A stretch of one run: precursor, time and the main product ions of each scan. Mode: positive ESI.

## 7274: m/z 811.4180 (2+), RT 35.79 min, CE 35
736.7713 999
680.2414 514
737.4728 344
680.9715 193
1165.5071 191
788.2989 134
666.1767 132
722.7654 117
793.7337 103
1164.5088 80

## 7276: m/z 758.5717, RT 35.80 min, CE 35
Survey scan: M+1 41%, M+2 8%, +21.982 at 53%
478.3104 999
496.2126 925
502.3068 736
573.7498 159
281.1353 120
734.4743 90
533.1144 71
520.4782 58
492.9232 43
575.7445 35

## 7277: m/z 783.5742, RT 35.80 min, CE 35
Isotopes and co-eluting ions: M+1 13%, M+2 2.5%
503.4471 999
502.3959 766
521.2937 539
520.2814 449
522.2904 170
375.0302 58
737.3770 41
443.2418 33

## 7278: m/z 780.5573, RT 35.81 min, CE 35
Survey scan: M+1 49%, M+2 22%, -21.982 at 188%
721.2739 999
502.4352 315
697.3124 312
500.5408 303
520.2031 148
518.4246 111
728.9373 72
722.3880 63
753.9329 61
575.1240 61

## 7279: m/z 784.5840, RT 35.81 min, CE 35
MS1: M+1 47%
521.2922 999
504.3344 681
676.6484 633
503.4376 410
522.2919 401
520.3716 374
701.7409 358
752.0689 353
766.2748 337
601.4244 329

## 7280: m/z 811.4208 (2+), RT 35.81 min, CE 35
736.8116 999
680.4763 571
737.4664 408
788.5276 269
1165.5703 201
722.9704 193
666.4458 137
793.6708 114
1164.6936 99
1222.5291 98

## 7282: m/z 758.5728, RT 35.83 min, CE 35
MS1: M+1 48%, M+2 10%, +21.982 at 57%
496.4662 999
478.3773 825
502.3729 744
617.1048 303
520.2574 171
712.3329 104
575.6835 89
737.4669 55
702.4327 45
732.9903 45

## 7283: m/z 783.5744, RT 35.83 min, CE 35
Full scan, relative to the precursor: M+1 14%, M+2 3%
521.5749 999
503.3788 925
502.3450 789
621.7411 762
647.8100 194
478.5867 178
600.6278 133
642.4005 130
291.2684 100
333.3429 70

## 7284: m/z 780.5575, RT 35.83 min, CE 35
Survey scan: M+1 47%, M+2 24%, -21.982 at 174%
721.3643 999
520.0615 380
502.2578 343
597.4092 297
553.5942 202
554.6954 195
527.2634 190
626.1036 140
500.4808 123
518.2231 93

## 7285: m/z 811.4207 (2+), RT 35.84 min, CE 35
736.7796 999
680.5427 455
737.4693 314
788.3130 202
1165.5767 183
722.9355 174
679.9302 154
666.2430 142
793.7027 111
1066.4800 95

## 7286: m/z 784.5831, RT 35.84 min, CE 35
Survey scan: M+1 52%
504.3827 999
537.9073 914
502.5710 834
686.4199 532
522.2977 426
599.3343 385
601.5269 360
408.0385 302
503.2559 236
382.3765 205

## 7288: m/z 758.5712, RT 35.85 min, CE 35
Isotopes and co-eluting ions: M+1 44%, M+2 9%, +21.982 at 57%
502.6602 999
496.4252 839
534.6390 618
732.9606 438
563.5945 412
478.4066 234
734.0068 116
570.2685 108

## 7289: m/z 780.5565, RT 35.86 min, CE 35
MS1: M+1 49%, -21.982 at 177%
721.4538 999
500.2693 496
518.3909 426
553.5381 325
396.3289 285
520.3290 240
527.4650 234
752.3960 219
697.2625 205
242.0171 190

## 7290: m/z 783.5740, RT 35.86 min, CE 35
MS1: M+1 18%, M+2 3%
520.4162 999
503.4470 901
502.4460 899
521.4226 395
583.3596 308
557.3608 151
441.3380 80
611.5646 67
698.2224 53
385.2709 43

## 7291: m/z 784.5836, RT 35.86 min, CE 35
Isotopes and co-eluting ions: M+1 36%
522.5742 999
503.4449 980
502.3971 629
504.4285 564
622.5530 307
520.4684 240
639.3962 186
460.8842 162
600.6822 152
730.8525 129

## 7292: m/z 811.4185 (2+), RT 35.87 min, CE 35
736.7757 999
680.2742 474
737.4919 340
788.5007 218
1165.5186 178
680.9813 157
666.2036 139
722.8083 122
793.5914 100
1222.5691 93

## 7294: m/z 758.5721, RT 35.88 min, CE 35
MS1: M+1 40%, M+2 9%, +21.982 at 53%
502.3189 999
496.3449 928
478.2540 495
734.3624 174
735.3978 100
739.2487 96
575.4031 68
740.4849 47

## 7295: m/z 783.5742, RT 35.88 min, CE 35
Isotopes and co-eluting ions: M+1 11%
502.4277 999
503.5095 493
520.5495 315
621.4797 130
521.4913 103
724.3955 86
695.5136 82
599.4916 77
766.4059 73
737.4368 71

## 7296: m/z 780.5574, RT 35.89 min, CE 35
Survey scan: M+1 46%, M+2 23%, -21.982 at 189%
721.2900 999
553.5923 839
500.4692 662
520.3776 598
502.3674 530
518.4359 327
717.3531 267
697.0944 215
551.3145 213
597.3233 152

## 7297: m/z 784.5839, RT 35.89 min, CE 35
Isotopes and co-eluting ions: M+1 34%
502.5545 999
521.5219 615
504.2646 602
503.4384 542
520.5312 470
766.8645 444
645.3312 380
522.3826 332
702.5927 328
553.2866 314

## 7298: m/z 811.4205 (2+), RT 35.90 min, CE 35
736.8008 999
680.2142 490
737.4849 356
681.0476 201
788.5233 191
1165.5535 186
666.2145 130
722.7958 100
793.5998 99
1222.5737 84

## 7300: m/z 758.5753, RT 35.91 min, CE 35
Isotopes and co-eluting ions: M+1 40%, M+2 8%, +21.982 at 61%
496.2799 999
502.4114 770
478.3611 223
573.2547 143
733.2685 142
483.3239 140
520.3124 106
418.9794 83
617.5245 77
443.2372 41

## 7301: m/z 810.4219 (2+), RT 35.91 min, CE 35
736.5429 999
680.0505 499
1164.5339 164
722.5286 136
737.4536 109
666.0640 105
787.7994 102
793.0518 93
1165.4841 82
1065.3885 76

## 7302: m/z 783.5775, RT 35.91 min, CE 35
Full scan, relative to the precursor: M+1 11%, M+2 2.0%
502.4077 999
503.4290 775
521.3083 419
520.3120 315
552.9358 304
504.4311 258
462.3958 97
574.3592 80
368.1910 75
657.2856 75

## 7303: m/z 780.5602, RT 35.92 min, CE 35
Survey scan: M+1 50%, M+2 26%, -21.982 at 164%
721.3803 999
762.4937 696
500.0955 681
597.4515 493
520.4450 392
502.3823 372
689.4565 298
717.0211 291
594.4483 236
763.2020 145

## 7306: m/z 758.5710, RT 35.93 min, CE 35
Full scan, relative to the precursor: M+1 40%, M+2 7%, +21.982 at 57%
502.2558 999
573.4565 289
496.3623 269
734.2248 181
331.2206 139
642.0380 118
478.4219 113
474.5056 89
579.9726 72
500.4351 41

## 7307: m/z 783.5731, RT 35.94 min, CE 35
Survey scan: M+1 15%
502.4865 999
520.2244 662
503.4445 582
519.5665 293
742.4417 284
521.2847 278
444.3890 243
583.2708 131
553.6000 129
474.0634 120

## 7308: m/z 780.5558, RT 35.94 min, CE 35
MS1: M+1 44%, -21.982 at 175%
721.3995 999
520.2579 894
502.3647 782
500.4770 711
518.2177 584
553.5230 469
762.3544 424
597.6390 421
443.2131 405
467.2271 306

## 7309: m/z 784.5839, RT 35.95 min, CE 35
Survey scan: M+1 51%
504.4724 999
520.5375 765
521.5369 504
503.5668 488
553.4977 264
522.5502 215
671.4153 201
502.3947 187
643.4192 161
599.5330 126

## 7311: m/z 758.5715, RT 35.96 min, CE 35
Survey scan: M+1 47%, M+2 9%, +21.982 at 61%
502.3761 999
496.2332 943
655.1239 677
695.9711 400
735.2191 391
612.1913 351
443.0762 267
520.0520 197
575.4188 151
520.6578 109

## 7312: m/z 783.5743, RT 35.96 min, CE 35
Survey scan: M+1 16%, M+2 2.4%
520.1132 999
553.5728 738
600.6705 705
502.4784 580
503.2837 454
520.9412 301
591.5251 236
496.1970 195
609.2568 119
707.1134 94

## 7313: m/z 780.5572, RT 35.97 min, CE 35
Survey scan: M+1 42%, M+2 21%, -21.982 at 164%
500.3716 999
721.4457 919
553.5474 902
518.2665 890
597.5585 643
520.2907 598
720.8390 380
502.5266 278
637.1867 181
472.2795 157

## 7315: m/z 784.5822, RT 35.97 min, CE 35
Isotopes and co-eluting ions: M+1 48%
502.1667 999
504.3511 731
503.2606 642
521.4390 639
613.6517 516
522.7865 368
520.5953 366
640.0315 349
604.6454 310
265.3206 306

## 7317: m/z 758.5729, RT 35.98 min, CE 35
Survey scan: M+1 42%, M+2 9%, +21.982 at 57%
502.4090 999
496.2060 452
478.5297 443
733.0904 223
520.1716 146
663.3662 44
739.1289 40

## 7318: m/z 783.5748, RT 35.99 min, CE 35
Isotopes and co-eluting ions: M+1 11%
503.4194 999
502.3808 693
521.3650 612
520.2137 437
479.8773 174
599.4490 97
600.7367 83
745.7001 67
504.4218 36
671.4590 35

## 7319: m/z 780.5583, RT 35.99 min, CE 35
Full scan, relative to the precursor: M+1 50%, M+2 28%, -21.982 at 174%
500.4489 999
597.4678 668
502.3549 441
721.3802 436
520.1241 315
575.3453 250
518.4029 221
613.6168 190
428.1244 121
501.7478 120

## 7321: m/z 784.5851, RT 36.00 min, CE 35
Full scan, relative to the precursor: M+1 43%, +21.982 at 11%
503.4526 999
502.3870 761
553.5831 753
766.1768 693
520.1346 684
518.3715 520
522.4619 511
524.4993 469
681.1830 385
766.8831 351

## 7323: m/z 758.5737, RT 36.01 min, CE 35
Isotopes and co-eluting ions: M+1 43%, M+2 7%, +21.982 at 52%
502.2534 999
496.2236 758
478.3589 655
559.0201 295
573.6212 156
520.3308 143
407.9578 105
264.7850 70
567.0676 54
284.1130 40

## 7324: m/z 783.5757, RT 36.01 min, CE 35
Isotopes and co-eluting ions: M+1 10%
738.4439 999
503.4529 986
502.5860 979
521.3951 962
520.3424 959
713.4166 799
765.4321 543
645.5198 291
406.2778 207
344.3924 140

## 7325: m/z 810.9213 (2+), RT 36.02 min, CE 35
736.5545 999
680.0435 466
1164.4910 172
722.6078 140
788.4312 123
666.1576 111
737.4705 100
1165.5265 100
793.2076 90
787.7781 82

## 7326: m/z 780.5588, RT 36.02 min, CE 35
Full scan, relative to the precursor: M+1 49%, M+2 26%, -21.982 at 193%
721.3344 999
502.2954 631
500.3928 294
518.1821 272
520.3730 233
697.5459 155
706.4722 124
762.4589 109
597.5223 80
763.7750 78

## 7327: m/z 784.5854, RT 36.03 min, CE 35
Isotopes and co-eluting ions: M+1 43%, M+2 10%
502.5495 999
520.2943 929
536.2243 902
521.3591 695
504.2533 648
522.3567 528
448.4157 416
500.3121 413
656.0096 382
601.7505 380

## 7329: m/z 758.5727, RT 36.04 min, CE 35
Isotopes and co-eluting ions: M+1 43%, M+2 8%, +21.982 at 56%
502.2084 999
478.3642 753
496.3200 512
709.9127 312
572.8290 245
617.7781 161
575.2532 109
740.3795 88
559.2110 77
589.5814 61

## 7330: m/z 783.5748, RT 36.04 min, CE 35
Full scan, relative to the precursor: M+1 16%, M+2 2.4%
502.5722 999
503.4147 701
520.3633 541
668.9633 410
597.5554 356
501.6627 346
600.4573 154
728.9804 91
724.4581 78
328.9890 72

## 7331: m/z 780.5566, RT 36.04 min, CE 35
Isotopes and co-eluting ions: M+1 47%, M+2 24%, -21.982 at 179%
721.5427 999
520.3748 707
502.5081 530
500.3896 427
597.4963 396
455.2653 283
714.5374 280
762.3885 258
740.2784 171
379.3909 124

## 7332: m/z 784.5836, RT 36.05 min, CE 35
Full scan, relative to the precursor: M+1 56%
522.2812 999
521.3894 855
536.4877 569
504.5247 391
560.4885 349
643.3195 317
607.1476 315
599.6133 274
520.2955 251
600.5393 231

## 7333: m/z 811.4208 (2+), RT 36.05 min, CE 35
736.9071 999
680.2958 435
1165.5439 161
788.3204 152
723.0032 141
666.4673 102
681.0005 98
789.0148 75
1164.5601 75
793.6219 71

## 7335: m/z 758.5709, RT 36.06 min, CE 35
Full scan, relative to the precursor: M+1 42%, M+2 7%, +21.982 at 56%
478.3032 999
496.3528 472
502.3010 421
448.2139 143
740.5130 133
575.8669 124
586.1827 92

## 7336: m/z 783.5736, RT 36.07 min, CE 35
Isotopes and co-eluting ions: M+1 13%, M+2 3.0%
521.0561 999
502.3166 961
685.2328 225
505.5602 127
671.6712 109
503.4428 109
600.4243 103

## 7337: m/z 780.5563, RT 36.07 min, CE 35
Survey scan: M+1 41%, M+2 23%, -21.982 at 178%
502.5023 999
553.7916 963
721.4030 919
500.1977 755
762.4529 492
518.1177 435
520.0431 252
697.5667 140
514.6244 121
765.8489 113

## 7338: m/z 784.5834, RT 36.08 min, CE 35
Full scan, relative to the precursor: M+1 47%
504.3978 999
502.3721 400
518.3073 357
521.5848 354
754.1930 298
520.3737 260
503.3040 249
555.1302 203
775.5582 185
385.1268 185

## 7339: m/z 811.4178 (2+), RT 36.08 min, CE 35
736.7845 999
680.2442 515
737.4733 330
788.4526 210
1165.4622 210
680.9715 156
666.2605 126
722.8204 122
1066.4336 84
793.5210 84

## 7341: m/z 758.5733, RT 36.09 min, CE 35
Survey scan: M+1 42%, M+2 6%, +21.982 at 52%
520.5198 999
502.3427 341
478.1850 209
496.3618 154
573.3385 119
341.0893 105
575.4787 105
617.6582 96
443.2678 92
731.1432 66

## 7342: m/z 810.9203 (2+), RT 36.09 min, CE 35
736.3633 999
736.9957 625
679.8172 467
680.4454 374
788.0842 316
1164.4988 244
1165.5374 184
666.0495 175
722.4266 156
793.6255 121

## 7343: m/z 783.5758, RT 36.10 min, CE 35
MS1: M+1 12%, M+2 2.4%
502.2926 999
520.2445 739
503.4127 473
521.1094 321
283.1985 211
765.4377 162
647.7084 133
698.1856 129
599.4833 82
740.2789 82

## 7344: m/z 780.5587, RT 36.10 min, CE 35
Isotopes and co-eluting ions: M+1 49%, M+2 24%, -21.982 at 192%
721.3283 999
502.4149 770
597.4828 713
520.5441 710
500.3510 532
512.8112 372
518.5290 343
625.5406 175
762.4506 146
319.1270 142

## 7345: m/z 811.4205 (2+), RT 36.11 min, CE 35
736.7940 999
680.1901 530
737.4735 363
788.3640 208
722.8755 190
681.0332 189
1165.5557 182
793.6266 135
666.2383 116
1164.6406 101

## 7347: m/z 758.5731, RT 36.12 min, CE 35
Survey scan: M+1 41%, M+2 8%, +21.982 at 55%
496.3885 999
502.3153 602
478.3772 347
575.3311 93
443.3797 81
740.4892 60
452.8550 46
617.7280 39
592.9648 37
723.0662 33

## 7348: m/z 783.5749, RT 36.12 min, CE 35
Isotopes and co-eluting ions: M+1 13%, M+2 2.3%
503.2449 999
520.3655 950
521.4471 921
502.4163 764
764.8727 549
600.3732 207
621.6186 159
574.1650 130
415.4252 122
310.3554 110

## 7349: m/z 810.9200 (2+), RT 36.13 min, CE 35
736.2733 999
680.0694 984
737.0075 886
788.0990 356
1164.5170 289
722.7074 270
1165.4293 148
1065.3369 144
1221.5195 137
666.6064 136

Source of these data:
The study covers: Solanum lycopersicum, Solanum peruvianum, Solanum pennellii, Solanum galapagense
MS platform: LTQ-FT (Thermo Fisher Scientific)
Run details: organism: Solanum galapagense; cultivar: LA1408; tissue: fruit
Project: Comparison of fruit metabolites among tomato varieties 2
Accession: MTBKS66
